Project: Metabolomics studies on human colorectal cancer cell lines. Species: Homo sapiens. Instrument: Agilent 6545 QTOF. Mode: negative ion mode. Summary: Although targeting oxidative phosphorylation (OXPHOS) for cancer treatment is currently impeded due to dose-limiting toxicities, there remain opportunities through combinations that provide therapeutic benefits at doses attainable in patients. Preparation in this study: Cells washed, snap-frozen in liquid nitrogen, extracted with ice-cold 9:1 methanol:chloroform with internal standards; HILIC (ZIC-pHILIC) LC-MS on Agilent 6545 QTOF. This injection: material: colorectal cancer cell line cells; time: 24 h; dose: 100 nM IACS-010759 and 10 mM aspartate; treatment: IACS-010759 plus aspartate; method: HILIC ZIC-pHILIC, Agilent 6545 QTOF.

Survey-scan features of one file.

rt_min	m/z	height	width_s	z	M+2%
12.20	331.000	2.5e3	14	-	-
12.21	120.053	4.1e3	11	-	-
12.24	418.099	2.6e3	8	-	-
12.24	311.188	2.1e3	43	-	-
12.25	147.064	3.1e3	9	-	-
12.25	325.205	2.9e3	17	-	-
12.26	416.112	2.9e3	33	-	-
12.26	95.992	2.2e3	54	-	-
12.28	154.053	2.0e3	108	-	-
12.30	247.457	2.5e3	3	-	-
12.30	215.063	2.2e3	15	-	-
12.31	188.075	3.7e3	20	-	-
12.34	304.052	3.4e3	26	-	-
12.34	239.160	3.2e3	8	-	-
12.34	178.071	2.0e3	21	-	-
12.35	239.157	3.6e3	38	-	-
12.35	147.029	2.7e3	37	-	-
12.37	651.310	3.7e3	20	-	-
12.38	444.996	3.8e3	11	-	-
12.38	283.163	3.2e3	26	-	-
12.39	126.020	3.4e3	20	-	-
12.39	247.449	2.4e3	12	-	-
12.40	247.166	2.4e3	19	-	-
12.40	594.988	2.0e3	9	-	-
12.42	188.092	2.9e3	28	-	-
12.42	170.080	2.4e3	28	-	-
12.43	192.050	8.7e3	20	-	-
12.43	144.030	4.0e3	24	-	-
12.43	138.018	2.0e3	9	-	-
12.44	144.045	4.1e3	30	-	-
12.44	116.071	3.7e3	24	-	-
12.45	560.899	8.6e3	16	-	-
12.45	231.042	2.1e3	9	-	-
12.46	394.997	4.1e3	59	-	-
12.46	494.993	2.9e3	4	-	-
12.47	104.035	9.7e3	22	-	-
12.47	267.160	2.9e3	32	-	-
12.48	209.042	2.2e3	21	-	-
12.49	72.046	9.3e3	23	-	-
12.49	104.048	4.9e3	23	-	-
12.51	203.067	2.7e3	14	-	-
12.52	281.002	3.6e3	55	-	-
12.52	168.045	2.0e3	22	-	-
12.53	84.057	7.5e3	20	-	-
12.53	293.098	2.1e3	5	-	-
12.54	72.056	5.1e3	26	-	-
12.54	66.020	2.0e3	112	-	-
12.55	494.994	2.8e3	5	-	-
12.55	117.038	2.5e3	18	-	-
12.59	418.099	3.3e3	12	-	-
12.59	231.041	2.4e3	9	-	-
12.59	397.987	2.3e3	25	-	-
12.59	235.971	2.2e3	17	-	-
12.59	258.941	2.0e3	7	-	-
12.61	168.028	3.5e3	25	-	-
12.62	176.002	2.7e3	22	-	-
12.63	173.082	6.0e3	24	-	-
12.64	231.021	4.6e3	23	-	-
12.64	173.098	2.5e3	25	-	-
12.64	321.012	2.2e3	28	-	-
12.66	320.031	5.5e3	16	-	-
12.68	301.121	2.2e3	14	-	-
12.69	191.017	2.2e3	31	-	-
12.70	247.446	2.6e3	17	-	-
12.71	116.929	2.2e3	20	-	-
12.72	79.958	2.8e3	17	-	-
12.72	96.990	2.0e3	18	-	-
12.73	342.024	2.0e3	67	-	-
12.74	120.053	5.1e3	32	-	-
12.75	187.077	2.9e3	8	-	-
12.75	258.941	2.4e3	6	-	-
12.75	388.968	2.4e3	63	-	-
12.75	143.071	2.3e3	27	-	-
12.77	95.992	2.4e3	26	-	-
12.77	250.976	2.2e3	98	-	-
12.78	189.041	5.9e3	24	-	-
12.78	331.001	3.1e3	23	-	-
12.79	188.052	2.9e3	118	-	-
12.80	154.037	3.6e3	113	-	-
12.81	124.991	9.2e3	22	-	-
12.81	125.005	4.4e3	22	-	-
12.81	438.964	2.7e3	46	-	-
12.82	187.061	5.0e3	19	-	-
12.82	150.040	4.4e3	22	-	-
12.82	150.054	2.6e3	20	-	-
12.82	84.009	2.0e3	20	-	-
12.83	158.054	2.4e3	35	-	-
12.83	111.013	2.0e3	14	-	-
12.86	189.078	5.1e3	8	-	-
12.86	323.009	2.7e3	26	-	-
12.86	311.187	2.0e3	9	-	-
12.87	319.076	7.3e3	18	-	-
12.87	188.035	6.1e3	50	-	-
12.87	319.098	3.6e3	16	-	-
12.88	471.941	3.4e3	103	-	-
12.88	374.137	2.0e3	16	-	-
12.89	560.898	8.7e3	14	-	-
12.89	113.060	7.7e3	32	1	-
12.89	100.041	2.4e3	24	-	-
12.90	113.074	3.9e3	29	-	-
